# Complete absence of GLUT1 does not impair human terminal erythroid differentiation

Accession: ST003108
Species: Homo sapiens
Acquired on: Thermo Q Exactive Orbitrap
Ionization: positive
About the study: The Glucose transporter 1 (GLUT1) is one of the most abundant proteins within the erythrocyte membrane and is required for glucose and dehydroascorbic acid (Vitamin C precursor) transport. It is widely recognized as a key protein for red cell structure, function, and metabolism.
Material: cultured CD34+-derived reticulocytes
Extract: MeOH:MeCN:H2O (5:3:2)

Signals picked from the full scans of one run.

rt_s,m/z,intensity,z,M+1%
121,748.618,3.0e4,-,-
121,68.050,2.8e4,-,-
121,124.051,2.7e4,-,-
121,126.103,2.3e4,-,-
121,745.555,2.3e4,-,-
121,785.579,2.3e4,-,-
121,800.580,2.2e4,-,-
121,117.066,2.1e4,-,-
121,339.336,2.0e4,-,-
121,816.575,2.0e4,-,-
121,822.635,2.0e4,-,-
121,120.056,1.9e4,-,-
121,195.101,1.7e4,-,-
121,715.573,1.7e4,-,-
121,337.162,1.5e4,-,-
121,787.660,1.3e4,-,-
121,295.226,2.5e5,-,-
121,313.237,1.6e5,1,18
121,109.065,1.2e5,-,-
121,161.096,1.2e5,-,-
121,262.143,1.0e5,-,-
121,412.341,9.2e4,1,29
121,85.077,9.0e4,-,-
121,98.072,6.8e4,-,-
121,339.154,6.4e4,-,-
121,346.331,5.9e4,-,-
121,328.211,5.4e4,-,-
121,450.357,4.6e4,-,-
121,177.164,3.1e4,-,-
121,87.092,3.1e4,-,-
121,221.117,2.0e4,-,-
121,253.179,1.8e4,-,-
122,107.049,8.4e4,-,-
122,203.106,8.0e4,-,-
122,435.214,7.6e4,-,-
122,442.316,6.3e4,-,-
122,573.031,5.9e4,-,-
122,185.153,2.4e4,-,-
122,780.550,1.6e4,-,-
122,165.991,1.1e4,-,-
122,259.169,1.2e5,1,19
122,354.318,4.1e4,-,-
122,423.234,4.0e4,-,-
122,395.242,3.6e4,-,-
122,476.373,3.5e4,-,-
122,772.619,3.5e4,1,49
122,181.122,3.2e4,-,-
122,255.231,2.3e4,-,-
122,417.224,2.2e4,-,-
122,309.169,2.1e4,-,-
122,265.179,1.6e4,-,-
122,722.511,1.0e4,-,-
122,309.204,9.1e3,-,-
123,314.341,7.9e4,-,-
123,247.130,6.9e4,-,-
123,546.352,6.2e4,1,25
123,327.008,6.0e4,-,-
123,255.122,5.1e4,-,-
123,209.117,2.7e4,-,-
123,150.037,2.5e4,-,-
123,802.594,2.1e4,-,-
123,312.325,1.8e4,-,-
123,283.190,1.2e4,-,-
123,381.260,1.2e4,-,-
123,333.167,2.4e5,1,18
123,198.185,2.1e5,-,-
123,786.599,2.1e5,-,-
123,761.587,1.9e5,1,30
123,796.620,1.0e5,1,54
123,784.575,1.0e5,-,-
123,482.360,9.3e4,1,24
123,806.567,8.0e4,1,47
123,393.308,6.8e4,-,-
123,356.242,5.9e4,1,31
123,269.128,5.8e4,-,-
123,329.005,5.8e4,-,-
123,293.174,4.7e4,-,-
123,299.183,4.7e4,-,-
123,744.552,4.5e4,-,-
123,774.634,4.4e4,1,45
123,289.673,4.3e4,2,43
123,757.555,4.2e4,1,37
123,237.112,3.8e4,-,-
123,268.263,3.4e4,-,-
123,480.212,3.3e4,-,-
123,794.564,2.8e4,-,-
123,468.344,2.2e4,-,-
123,744.588,2.2e4,-,-
123,349.141,2.2e4,-,-
123,774.599,2.1e4,-,-
123,578.271,2.1e4,-,-
123,342.277,1.9e4,-,-
123,771.607,1.7e4,-,-
123,322.258,1.6e4,-,-
123,289.201,1.1e4,-,-
123,484.384,8.8e3,-,-
123,298.310,2.4e5,1,19
123,286.310,2.1e5,1,19
123,701.558,1.2e5,1,42
123,746.604,6.8e4,1,50
123,778.572,5.4e4,1,51
123,73.066,4.1e4,-,-
123,372.347,3.7e4,-,-
123,464.349,3.4e4,-,-
123,452.373,3.4e4,-,-
123,813.620,2.5e4,1,44
123,801.677,1.8e4,-,-
123,772.550,1.7e4,-,-
123,268.299,1.7e4,-,-
123,267.195,1.5e4,-,-
123,680.449,1.4e4,-,-
123,269.160,1.4e4,-,-
123,800.648,1.3e4,-,-
123,816.646,1.2e4,-,-
124,284.331,1.6e5,1,21
124,823.657,9.3e4,1,64
124,413.072,8.9e4,1,33
124,295.190,8.9e4,-,-
124,373.080,6.2e4,-,-
124,423.322,5.5e4,1,38
124,315.156,4.2e4,-,-
124,436.148,4.1e4,-,-
124,235.133,3.0e4,-,-
124,383.330,1.5e4,-,-
124,307.310,1.3e4,-,-
124,289.177,1.3e4,-,-
124,350.289,9.9e3,-,-
124,271.187,3.3e4,-,-
124,297.242,2.9e4,-,-
125,440.409,1.2e5,1,24
125,327.336,7.4e4,-,-
125,172.169,4.4e4,-,-
125,161.987,3.7e4,-,-
125,381.329,3.2e4,-,-
125,342.336,3.2e4,-,-
125,335.219,2.6e4,-,-
125,409.350,2.6e4,-,-
125,383.258,2.4e4,-,-
125,373.294,2.2e4,-,-
125,413.287,6.0e4,-,-
125,90.977,4.9e4,-,-
125,251.164,4.1e4,-,-
125,201.185,1.9e4,-,-
125,183.174,1.8e4,-,-
125,425.355,1.0e4,-,-
125,224.128,8.7e3,-,-
126,179.106,1.9e5,-,-
126,309.326,1.4e5,1,22
126,256.227,1.0e5,-,-
126,278.209,5.5e4,-,-
126,326.341,4.4e4,-,-
126,374.362,4.1e4,-,-
126,329.149,3.9e4,-,-
126,279.231,2.1e4,-,-
126,327.271,2.0e4,-,-
126,454.373,1.9e4,-,-
126,777.558,1.9e4,-,-
126,410.346,1.7e4,-,-
126,592.396,1.3e4,-,-
126,820.521,1.2e4,-,-
126,279.193,1.1e4,-,-
126,498.400,1.0e4,-,-
126,165.164,1.0e4,-,-
126,392.287,9.7e3,-,-
126,796.580,7.9e3,-,-
127,804.550,2.6e5,1,49
127,323.159,2.0e5,-,-
127,107.050,2.0e5,-,-
127,212.201,8.1e4,-,-
127,810.595,5.7e4,1,45
127,830.566,4.1e4,1,47
127,796.547,3.5e4,1,49
127,828.550,3.2e4,1,44
127,778.534,2.6e4,-,-
127,768.586,2.4e4,-,-
127,723.540,2.3e4,-,-
127,794.603,2.2e4,-,-
127,794.528,2.2e4,-,-
127,381.242,1.8e4,-,-
127,833.649,1.7e4,-,-
127,834.598,1.5e4,-,-
127,137.132,1.4e4,-,-
127,351.214,1.4e4,-,-
127,349.294,1.3e4,-,-
127,504.342,1.2e4,-,-
127,371.277,1.2e4,-,-
127,841.575,1.1e4,-,-
127,459.329,1.1e4,-,-
127,823.637,7.2e3,-,-
127,835.663,7.1e3,-,-
127,183.138,6.8e3,-,-
127,521.308,5.8e4,-,-
127,149.060,5.4e4,-,-
127,241.141,3.5e4,-,-
127,317.172,1.6e4,-,-
128,299.061,2.1e5,-,-
128,360.362,1.6e5,1,27
128,282.050,1.2e5,-,-
128,283.047,9.2e4,-,-
128,207.032,8.8e4,-,-
128,248.059,7.5e4,-,-
128,170.096,6.5e4,-,-
128,315.093,6.3e4,-,-
128,277.179,5.7e4,-,-
128,337.104,5.4e4,-,-
128,323.077,5.2e4,-,-
128,332.119,4.9e4,-,-
128,300.060,4.5e4,-,-
128,302.232,4.1e4,-,-
128,285.205,3.0e4,-,-
128,221.117,2.8e4,-,-
128,353.048,2.7e4,-,-
128,209.153,2.6e4,-,-
128,217.162,2.2e4,-,-
128,364.305,1.1e4,-,-
128,251.200,7.3e3,-,-
128,284.294,1.0e5,1,21
128,307.188,8.1e4,-,-
128,252.120,4.7e4,-,-
128,213.185,2.7e4,-,-
128,342.373,2.6e4,-,-
128,526.292,2.5e4,-,-
128,430.390,2.1e4,-,-
128,191.179,1.5e4,-,-
128,408.331,1.3e4,-,-
128,452.358,1.1e4,-,-
128,369.261,1.0e4,-,-
129,764.521,5.7e4,1,46
129,369.384,1.7e4,-,-
129,449.362,1.2e4,-,-
129,325.235,9.1e3,-,-
129,393.320,9.1e3,-,-
129,195.101,2.3e5,-,-
129,167.070,1.2e5,-,-
129,447.099,9.6e4,-,-
129,339.250,7.8e4,-,-
129,429.088,6.4e4,-,-
129,465.110,6.3e4,-,-
129,533.431,4.4e4,1,39
129,301.154,2.9e4,-,-
129,299.258,2.5e4,-,-
129,237.185,2.2e4,-,-
129,197.190,1.6e4,-,-
129,812.517,1.6e4,-,-
129,178.122,6.4e3,-,-
130,487.091,1.3e5,1,34
130,510.167,6.2e4,1,36
130,482.136,3.4e4,-,-
130,233.154,1.6e4,-,-
130,225.043,1.4e4,-,-
130,400.378,1.8e4,-,-
130,786.503,1.6e4,-,-
130,385.292,1.5e4,-,-
130,305.245,1.4e4,-,-
130,305.232,1.2e4,-,-
130,429.318,1.2e4,-,-
130,277.216,1.2e4,-,-
130,468.389,1.1e4,-,-
131,502.292,2.0e5,1,28
131,72.069,1.7e5,-,-
131,524.274,5.8e4,1,28
131,327.214,5.5e4,1,16
131,448.099,3.6e4,-,-
131,281.165,3.2e4,-,-
131,319.224,3.2e4,-,-
131,227.200,2.8e4,-,-
131,430.088,2.4e4,-,-
131,685.203,2.2e4,-,-
131,449.095,2.0e4,-,-
131,568.386,1.8e4,-,-
131,186.185,1.7e4,-,-
131,748.526,1.7e4,-,-
131,772.519,1.6e4,-,-
131,154.097,1.3e4,-,-
131,321.204,1.3e4,-,-
131,341.266,1.2e4,-,-
131,350.290,1.0e4,-,-
131,180.096,9.9e3,-,-
131,813.522,9.6e3,-,-
131,314.269,9.4e3,-,-
131,174.128,8.7e3,-,-
131,291.193,8.7e3,-,-
131,323.255,8.3e3,-,-
131,786.651,7.3e3,-,-
131,443.334,6.8e3,-,-
131,281.209,6.7e3,-,-
131,122.071,8.1e4,-,-
131,255.232,7.3e4,-,-
131,197.151,5.2e4,-,-
131,492.404,5.1e4,1,32
131,237.221,4.5e4,-,-
131,124.051,3.5e4,-,-
131,684.202,3.0e4,-,-
131,776.554,2.8e4,-,-
131,317.207,2.5e4,-,-
131,138.066,2.5e4,-,-
131,249.183,2.3e4,-,-
131,537.339,1.5e4,-,-
131,800.549,1.5e4,-,-
131,141.085,1.4e4,-,-
131,798.534,1.2e4,-,-
131,298.346,1.1e4,-,-
131,111.056,1.0e4,-,-
131,197.103,9.8e3,-,-
132,380.255,1.7e5,1,21
132,73.066,6.1e4,-,-
132,179.143,1.4e4,-,-
132,111.117,1.3e4,-,-
132,342.300,1.2e4,-,-
132,95.086,1.2e4,-,-
132,414.269,8.9e3,-,-
132,618.399,2.2e5,-,-
132,545.310,9.5e4,1,35
132,293.208,8.6e4,-,-
132,727.402,5.4e4,-,-
132,271.226,5.2e4,-,-
132,253.216,4.9e4,-,-
132,402.237,3.9e4,-,-
132,514.394,3.1e4,-,-
132,315.190,2.2e4,-,-
132,686.200,1.4e4,1,52
132,225.221,1.3e4,-,-
132,101.067,1.2e4,-,-
132,185.115,9.7e3,-,-
133,266.211,1.1e5,-,-
133,221.153,1.1e5,-,-
133,165.091,9.8e4,-,-
133,470.368,4.4e4,-,-
133,426.342,4.1e4,-,-
133,468.441,3.3e4,-,-
133,508.376,2.0e4,-,-
133,438.378,1.9e4,-,-
133,506.420,1.2e4,-,-
133,370.367,1.1e4,-,-
133,274.274,9.6e3,-,-
133,114.075,8.9e3,-,-
133,312.326,2.2e5,1,22
133,289.153,1.9e5,-,-
133,235.169,8.4e4,-,-
133,98.985,7.9e4,-,-
133,211.109,7.2e4,-,-
133,459.355,7.2e4,-,-
133,123.079,6.4e4,-,-
133,82.053,5.5e4,-,-
133,474.280,5.2e4,-,-
133,312.229,4.7e4,-,-
133,387.271,3.1e4,-,-
133,382.316,2.9e4,-,-
133,155.047,2.8e4,-,-
133,330.180,2.6e4,-,-
133,693.396,2.0e4,-,-
133,203.143,2.0e4,-,-
133,135.003,1.8e4,-,-
133,112.051,1.8e4,-,-
133,195.123,1.2e4,-,-
133,814.531,9.3e3,-,-
134,293.174,9.4e4,-,-
134,417.345,8.6e4,-,-
134,198.185,8.5e4,-,-
134,448.363,6.4e4,1,29
134,335.219,6.0e4,-,-
134,492.389,4.1e4,-,-
134,453.318,3.7e4,-,-
134,409.292,3.1e4,-,-
134,404.337,2.8e4,-,-
134,528.308,2.8e4,-,-
134,497.344,2.5e4,-,-
134,330.263,2.4e4,-,-
134,219.211,2.3e4,-,-
134,381.351,1.4e4,-,-
134,427.067,1.7e5,1,31
134,434.169,1.7e5,1,32
134,322.077,1.4e5,-,-
134,406.138,1.4e5,-,-
134,248.059,1.1e5,-,-
134,365.135,1.0e5,1,26
134,150.044,1.0e5,-,-
134,207.032,9.7e4,-,-
134,163.075,8.6e4,-,-
134,151.042,7.9e4,-,-
134,282.050,7.5e4,-,-
134,299.061,7.4e4,-,-
134,191.071,6.7e4,-,-
134,283.047,5.7e4,-,-
134,174.040,5.3e4,-,-
134,469.052,5.2e4,-,-
134,192.068,4.0e4,-,-
134,168.055,3.6e4,-,-
134,116.144,2.5e4,-,-
134,161.082,2.1e4,-,-
134,135.079,2.0e4,-,-
134,351.099,2.0e4,-,-
134,151.097,1.8e4,-,-
134,388.211,1.7e4,-,-
134,160.074,1.3e4,-,-
135,530.287,1.1e5,1,28
135,87.092,9.9e4,-,-
135,111.092,7.7e4,-,-
135,335.125,5.1e4,-,-
135,128.118,4.5e4,-,-
